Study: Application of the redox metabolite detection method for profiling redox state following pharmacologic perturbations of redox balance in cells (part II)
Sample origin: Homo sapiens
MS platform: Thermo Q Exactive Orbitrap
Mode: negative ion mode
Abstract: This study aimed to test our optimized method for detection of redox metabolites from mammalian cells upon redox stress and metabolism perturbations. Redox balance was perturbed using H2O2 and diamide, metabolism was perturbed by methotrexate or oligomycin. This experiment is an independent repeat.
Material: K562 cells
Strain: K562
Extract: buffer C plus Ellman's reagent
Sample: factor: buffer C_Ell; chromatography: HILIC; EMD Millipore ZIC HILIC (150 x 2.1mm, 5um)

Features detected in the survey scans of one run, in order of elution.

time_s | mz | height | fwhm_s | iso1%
500 | 70.557 | 3.8e5 | 15 | -
500 | 638.999 | 3.7e5 | 12 | 22
500 | 226.001 | 3.5e5 | 11 | -
500 | 151.994 | 3.2e5 | 21 | -
500 | 126.968 | 3.2e5 | 11 | -
500 | 70.556 | 2.6e5 | 13 | -
500 | 528.079 | 2.4e5 | 14 | 25
500 | 79.249 | 2.1e5 | 13 | -
500 | 110.991 | 2.0e5 | 13 | -
500 | 322.994 | 1.9e5 | 13 | -
500 | 414.969 | 1.6e5 | 14 | -
500 | 351.004 | 1.4e5 | 4 | -
500 | 252.936 | 1.1e5 | 11 | -
500 | 70.668 | 1.1e5 | 9 | -
500 | 254.933 | 1.0e5 | 11 | -
500 | 72.999 | 9.8e4 | 15 | -
500 | 380.987 | 9.8e4 | 9 | -
500 | 681.957 | 9.8e4 | 6 | -
500 | 295.013 | 8.3e4 | 9 | -
500 | 391.001 | 7.3e4 | 11 | -
500 | 482.026 | 6.4e4 | 11 | -
500 | 289.029 | 6.2e4 | 17 | -
500 | 70.668 | 6.0e4 | 9 | -
501 | 678.958 | 7.8e5 | 19 | -
501 | 658.970 | 5.8e5 | 15 | 25
501 | 672.941 | 2.7e5 | 15 | 26
501 | 333.019 | 8.8e4 | 17 | -
502 | 317.007 | 8.0e5 | 14 | -
502 | 197.994 | 5.3e5 | 15 | -
502 | 398.916 | 3.9e5 | 10 | -
502 | 339.977 | 2.6e5 | 16 | -
502 | 271.023 | 1.7e5 | 10 | -
502 | 465.028 | 1.5e5 | 13 | -
502 | 117.997 | 1.4e5 | 13 | -
502 | 589.022 | 1.2e5 | 6 | -
502 | 245.126 | 1.1e5 | 6 | -
502 | 372.949 | 1.1e5 | 6 | -
502 | 354.947 | 1.1e5 | 17 | -
502 | 347.027 | 1.0e5 | 6 | -
502 | 524.029 | 8.1e4 | 6 | -
502 | 371.067 | 7.7e4 | 28 | -
502 | 422.004 | 7.2e4 | 17 | -
502 | 447.018 | 6.6e4 | 17 | -
502 | 244.011 | 6.6e4 | 4 | -
503 | 507.003 | 1.1e6 | 17 | 16
503 | 547.976 | 3.3e5 | 15 | 23
503 | 380.089 | 1.1e5 | 11 | -
503 | 269.962 | 6.1e4 | 11 | -
504 | 509.018 | 8.4e5 | 15 | 19
504 | 396.918 | 4.2e5 | 11 | -
504 | 309.046 | 4.0e5 | 12 | -
504 | 340.969 | 2.4e5 | 11 | -
504 | 132.868 | 2.2e5 | 11 | -
504 | 320.983 | 2.1e5 | 14 | -
504 | 491.008 | 1.9e5 | 18 | -
504 | 379.016 | 1.7e5 | 10 | -
504 | 181.992 | 1.6e5 | 17 | -
504 | 363.038 | 1.5e5 | 19 | -
504 | 288.957 | 1.4e5 | 8 | -
504 | 277.943 | 1.3e5 | 6 | -
504 | 288.993 | 1.2e5 | 10 | -
504 | 337.059 | 1.1e5 | 6 | -
504 | 320.092 | 1.1e5 | 11 | -
504 | 384.051 | 1.1e5 | 6 | -
504 | 277.057 | 1.0e5 | 4 | -
504 | 357.068 | 9.9e4 | 9 | -
504 | 375.016 | 9.5e4 | 6 | -
504 | 419.988 | 9.3e4 | 9 | -
504 | 294.983 | 9.2e4 | 9 | -
504 | 249.026 | 7.9e4 | 6 | -
504 | 578.949 | 7.5e4 | 15 | -
504 | 330.040 | 7.1e4 | 9 | -
504 | 263.041 | 7.0e4 | 11 | -
504 | 374.938 | 6.3e4 | 13 | -
504 | 324.083 | 6.2e4 | 6 | -
505 | 381.032 | 3.0e5 | 16 | -
505 | 527.029 | 9.0e4 | 17 | -
506 | 78.919 | 5.7e5 | 21 | -
506 | 546.959 | 3.6e5 | 16 | -
506 | 262.996 | 2.9e5 | 17 | -
506 | 260.998 | 2.5e5 | 17 | -
506 | 337.042 | 2.2e5 | 10 | -
506 | 281.052 | 1.9e5 | 9 | -
506 | 224.941 | 1.4e5 | 6 | -
506 | 226.939 | 1.1e5 | 6 | -
506 | 290.991 | 9.8e4 | 9 | -
506 | 284.125 | 9.2e4 | 6 | -
506 | 348.981 | 6.3e4 | 11 | -
507 | 383.048 | 4.0e5 | 13 | -
507 | 462.005 | 1.3e5 | 9 | -
507 | 694.926 | 1.2e5 | 21 | 19
507 | 290.955 | 1.1e5 | 14 | -
508 | 157.037 | 1.0e6 | 21 | -
508 | 145.020 | 7.1e5 | 9 | -
508 | 80.917 | 6.6e5 | 19 | -
508 | 182.988 | 5.7e5 | 9 | -
508 | 396.932 | 3.2e5 | 11 | -
508 | 134.895 | 1.9e5 | 15 | -
508 | 398.929 | 1.8e5 | 6 | -
508 | 369.122 | 1.4e5 | 9 | -
508 | 319.031 | 1.3e5 | 6 | -
508 | 229.006 | 1.3e5 | 11 | -
508 | 390.915 | 1.2e5 | 11 | -
508 | 382.036 | 9.3e4 | 9 | -
508 | 371.084 | 9.1e4 | 6 | -
508 | 226.905 | 8.4e4 | 6 | -
508 | 396.097 | 8.0e4 | 6 | -
509 | 291.036 | 1.1e5 | 9 | -
510 | 161.009 | 1.1e6 | 49 | -
510 | 229.977 | 6.2e5 | 18 | -
510 | 214.997 | 5.1e5 | 13 | -
510 | 213.982 | 4.3e5 | 24 | -
510 | 247.041 | 4.2e5 | 5 | -
510 | 124.988 | 4.1e5 | 19 | -
510 | 100.012 | 4.0e5 | 19 | -
510 | 130.889 | 3.9e5 | 9 | -
510 | 306.986 | 3.4e5 | 18 | -
510 | 216.994 | 3.1e5 | 11 | -
510 | 291.092 | 3.1e5 | 9 | -
510 | 222.992 | 2.3e5 | 5 | -
510 | 351.075 | 2.1e5 | 10 | -
510 | 148.864 | 1.7e5 | 9 | -
510 | 96.922 | 1.6e5 | 11 | -
510 | 482.116 | 1.6e5 | 6 | -
510 | 162.041 | 1.4e5 | 9 | -
510 | 358.126 | 1.4e5 | 9 | -
510 | 426.938 | 1.4e5 | 11 | -
510 | 150.887 | 1.3e5 | 11 | -
510 | 380.074 | 1.2e5 | 6 | -
510 | 593.942 | 1.1e5 | 19 | -
510 | 547.088 | 1.0e5 | 9 | -
510 | 283.030 | 9.8e4 | 6 | -
510 | 322.083 | 9.6e4 | 13 | -
510 | 223.997 | 9.3e4 | 6 | -
510 | 372.013 | 9.3e4 | 4 | -
510 | 329.065 | 9.2e4 | 4 | -
510 | 275.014 | 7.9e4 | 6 | -
510 | 316.068 | 7.3e4 | 6 | -
511 | 246.020 | 3.5e5 | 11 | -
511 | 321.049 | 3.5e5 | 11 | -
512 | 144.007 | 9.7e5 | 15 | -
512 | 145.021 | 9.1e5 | 9 | -
512 | 146.867 | 6.1e5 | 11 | -
512 | 144.870 | 5.4e5 | 11 | -
512 | 246.057 | 5.2e5 | 14 | 2
512 | 128.892 | 4.2e5 | 9 | -
512 | 127.004 | 2.5e5 | 19 | -
512 | 226.982 | 2.4e5 | 11 | -
512 | 319.006 | 1.1e5 | 9 | -
512 | 547.960 | 1.0e5 | 6 | -
512 | 268.802 | 9.2e4 | 6 | -
512 | 287.007 | 8.9e4 | 4 | -
512 | 300.040 | 8.6e4 | 6 | -
512 | 245.125 | 8.5e4 | 6 | -
512 | 269.249 | 8.5e4 | 4 | -
512 | 332.056 | 8.2e4 | 6 | -
512 | 389.049 | 7.7e4 | 4 | -
512 | 246.047 | 7.6e4 | 11 | -
512 | 308.982 | 7.3e4 | 6 | -
512 | 391.033 | 7.0e4 | 6 | -
512 | 293.052 | 6.8e4 | 9 | -
515 | 245.007 | 9.9e5 | 16 | 2
515 | 182.010 | 7.9e5 | 26 | -
515 | 215.019 | 6.3e5 | 11 | -
515 | 130.015 | 5.5e5 | 17 | -
515 | 170.833 | 4.9e5 | 11 | -
515 | 72.943 | 4.8e5 | 9 | -
515 | 70.946 | 3.1e5 | 13 | -
515 | 134.046 | 2.9e5 | 11 | -
515 | 233.044 | 2.7e5 | 5 | -
515 | 239.077 | 2.7e5 | 12 | -
515 | 168.837 | 2.2e5 | 11 | -
515 | 561.971 | 1.8e5 | 6 | -
515 | 261.062 | 1.6e5 | 6 | -
515 | 152.884 | 1.4e5 | 9 | -
515 | 176.028 | 1.4e5 | 19 | -
515 | 293.011 | 1.3e5 | 6 | -
515 | 328.169 | 1.3e5 | 18 | -
515 | 567.001 | 1.1e5 | 6 | -
515 | 563.949 | 9.7e4 | 9 | -
515 | 377.013 | 9.7e4 | 6 | -
515 | 247.047 | 9.3e4 | 11 | -
515 | 322.053 | 9.1e4 | 6 | -
515 | 534.220 | 8.7e4 | 9 | -
517 | 244.023 | 8.9e5 | 12 | -
517 | 88.004 | 8.1e5 | 43 | -
517 | 105.019 | 6.7e5 | 19 | -
517 | 227.006 | 5.2e5 | 16 | -
517 | 209.989 | 5.2e5 | 24 | -
517 | 160.842 | 3.8e5 | 19 | -
517 | 119.054 | 3.1e5 | 15 | -
517 | 84.009 | 2.3e5 | 39 | -
517 | 103.999 | 2.3e5 | 19 | -
517 | 347.076 | 1.7e5 | 7 | 5
517 | 235.041 | 1.7e5 | 6 | -
517 | 534.554 | 1.7e5 | 6 | -
517 | 242.007 | 1.3e5 | 6 | -
517 | 344.076 | 1.3e5 | 6 | -
517 | 127.999 | 1.2e5 | 9 | -
517 | 403.094 | 1.2e5 | 17 | -
